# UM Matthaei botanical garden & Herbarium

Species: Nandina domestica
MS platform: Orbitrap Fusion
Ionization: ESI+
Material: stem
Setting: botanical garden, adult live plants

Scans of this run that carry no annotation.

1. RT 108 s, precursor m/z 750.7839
91.050(6) | 93.888(7) | 94.953(5) | 106.951(7) | 122.924(75) | 174.937(9) | 190.911(23) | 233.227(6) |
242.924(46) | 258.899(100) | 274.873(30) | 326.886(12) | 342.859(7) | 356.698(6) | 394.874(13) | 456.488(7) |
464.145(7) | 745.624(11)

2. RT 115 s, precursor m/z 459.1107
72.082(15) | 89.108(7) | 107.049(8) | 115.087(4) | 157.065(6) | 160.076(13) | 171.045(4) | 177.055(7) |
184.097(13) | 189.091(5) | 201.124(9) | 203.071(5) | 232.098(6) | 259.096(100) | 259.122(6) | 288.124(18) |
297.091(4) | 297.120(8) | 300.123(8) | 317.150(6) | 318.133(88) | 325.062(8) | 335.159(76) | 442.186(9) |
459.109(8)

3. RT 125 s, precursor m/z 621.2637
78.911(5) | 166.085(8) | 221.115(5) | 259.095(32) | 281.103(5) | 318.133(41) | 335.159(100) | 377.165(6) |
443.174(6) | 449.858(5) | 459.213(85) | 537.221(10) | 621.262(20)

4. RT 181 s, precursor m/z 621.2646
85.029(7) | 259.096(42) | 288.123(4) | 318.132(35) | 335.159(67) | 459.212(100) | 537.225(7)

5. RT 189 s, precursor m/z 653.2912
96.888(5) | 170.916(6) | 177.054(90) | 179.070(8) | 209.080(100) | 210.087(9) | 235.101(5) | 265.155(12) |
355.117(9) | 358.121(6) | 367.116(8) | 384.759(6) | 446.034(7) | 457.918(6) | 491.237(62)

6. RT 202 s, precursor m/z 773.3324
89.108(5) | 177.054(55) | 248.128(12) | 265.154(100)

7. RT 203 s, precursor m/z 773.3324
177.054(50) | 248.127(11) | 265.154(100)

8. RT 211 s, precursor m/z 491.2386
145.029(5) | 177.054(100) | 179.071(6) | 181.085(6) | 191.070(5) | 201.054(8) | 209.080(67) | 210.089(8) |
265.155(6) | 355.118(9) | 367.116(6) | 450.175(8) | 491.241(12)

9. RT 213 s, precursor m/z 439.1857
72.081(35) | 175.075(8) | 201.054(38) | 256.059(22) | 291.065(5) | 297.110(14) | 298.106(17) | 299.127(4) |
315.133(5) | 323.091(52) | 394.165(12) | 422.158(93) | 439.190(100)

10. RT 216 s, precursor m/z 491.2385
72.081(4) | 115.087(8) | 121.028(4) | 145.029(4) | 167.070(5) | 177.054(100) | 179.069(4) | 207.065(29) |
209.080(41) | 265.153(5) | 329.147(5) | 355.117(7) | 367.117(6)

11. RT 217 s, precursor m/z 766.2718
177.054(13) | 178.058(4) | 181.049(100) | 199.060(16) | 325.091(8) | 343.102(16)

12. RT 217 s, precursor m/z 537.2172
121.028(14) | 223.096(100) | 367.138(7) | 385.148(11)

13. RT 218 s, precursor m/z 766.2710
58.924(6) | 177.054(100) | 178.057(31) | 181.049(100) | 199.059(12) | 265.154(10) | 266.158(9) | 276.279(6) |
308.889(6) | 325.091(8) | 343.102(16) | 442.205(12) | 462.269(7) | 713.636(8) | 727.610(8) | 766.269(9)

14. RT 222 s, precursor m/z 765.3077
145.028(5) | 177.054(100) | 265.154(13) | 427.206(7) | 441.200(11)

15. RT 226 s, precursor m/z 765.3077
145.028(5) | 177.054(100) | 265.154(14) | 427.206(8) | 441.202(11)

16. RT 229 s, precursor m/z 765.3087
145.028(5) | 177.054(100) | 265.154(16) | 427.208(8) | 441.201(10)

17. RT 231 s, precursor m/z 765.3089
145.028(4) | 177.054(100) | 265.154(12) | 291.133(4) | 427.207(8) | 441.201(12)

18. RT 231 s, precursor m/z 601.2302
85.029(4) | 201.054(6) | 249.111(53) | 250.115(48) | 323.090(8) | 422.159(35) | 439.185(100) | 481.196(6) |
517.196(8) | 601.238(52)

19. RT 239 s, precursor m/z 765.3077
145.028(5) | 177.054(100) | 265.154(13) | 427.206(8) | 441.201(10)

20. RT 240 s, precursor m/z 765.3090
145.028(5) | 177.054(100) | 265.154(15) | 427.206(7) | 441.202(9)

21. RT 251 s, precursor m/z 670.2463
107.049(9) | 121.028(15) | 122.032(5) | 175.038(12) | 207.065(100) | 207.137(4) | 283.081(5) | 284.127(18) |
285.112(8) | 302.138(14) | 351.107(8) | 369.117(8) | 652.242(9) | 670.249(44)

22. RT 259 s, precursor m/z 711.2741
107.049(26) | 115.087(5) | 279.101(4) | 311.127(9) | 337.070(33) | 355.080(7) | 356.185(100) | 443.180(7) |
549.224(8)

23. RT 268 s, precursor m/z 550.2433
58.066(54) | 107.049(11) | 116.845(2) | 167.070(10) | 173.133(3) | 177.055(11) | 183.065(11) | 191.142(3) |
207.065(6) | 265.085(3) | 277.085(8) | 279.102(5) | 281.115(3) | 291.101(21) | 292.072(3) | 293.083(4) |
293.116(25) | 295.096(26) | 296.104(4) | 297.112(7) | 305.117(2) | 307.094(7) | 324.123(3) | 464.468(3) |
475.172(5) | 505.181(6) | 520.234(5) | 550.246(100)

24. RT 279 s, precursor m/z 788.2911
58.066(90) | 62.053(4) | 107.049(100) | 145.048(5) | 146.088(5) | 207.065(12) | 223.095(9) | 288.939(6) |
296.104(57) | 341.771(6) | 430.822(6) | 443.113(8) | 475.138(31) | 519.189(8) | 520.193(45) | 592.183(6) |
753.356(5) | 788.288(77)

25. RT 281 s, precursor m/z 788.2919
58.066(78) | 86.056(4) | 101.048(5) | 107.049(100) | 114.959(5) | 177.054(7) | 223.095(6) | 296.103(53) |
443.112(10) | 475.140(24) | 520.195(40) | 788.286(65)

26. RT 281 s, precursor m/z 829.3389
145.028(8) | 167.070(5) | 177.054(100) | 179.070(5) | 181.086(7) | 191.070(6) | 201.054(16) | 209.080(68) |
210.089(7) | 231.065(5) | 263.139(5) | 265.154(13) | 291.134(5) | 355.117(11) | 367.118(5) | 407.159(5) |
439.187(6) | 441.201(7) | 443.216(5) | 491.237(14)

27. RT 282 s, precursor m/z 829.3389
145.028(4) | 177.054(100) | 191.070(5) | 201.054(9) | 209.080(50) | 231.064(5) | 247.119(5) | 265.154(13) |
291.133(5) | 355.117(8) | 367.117(7) | 407.159(4) | 437.169(5) | 439.186(4) | 441.201(8) | 443.215(5) |
491.239(7)

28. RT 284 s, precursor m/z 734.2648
107.049(100) | 177.054(10) | 193.049(5) | 223.096(5) | 265.154(15) | 266.158(10) | 287.091(5)

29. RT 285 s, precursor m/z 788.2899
58.066(96) | 107.049(95) | 177.054(8) | 207.065(9) | 223.096(9) | 281.083(8) | 287.099(6) | 296.104(91) |
383.991(5) | 402.151(6) | 443.112(12) | 474.132(11) | 475.139(19) | 503.516(5) | 520.196(45) | 566.155(9) |
581.185(6) | 635.869(5) | 788.288(100)

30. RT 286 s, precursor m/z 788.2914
58.066(82) | 107.049(100) | 296.104(62) | 443.114(5) | 475.138(23) | 520.195(41) | 788.289(58)
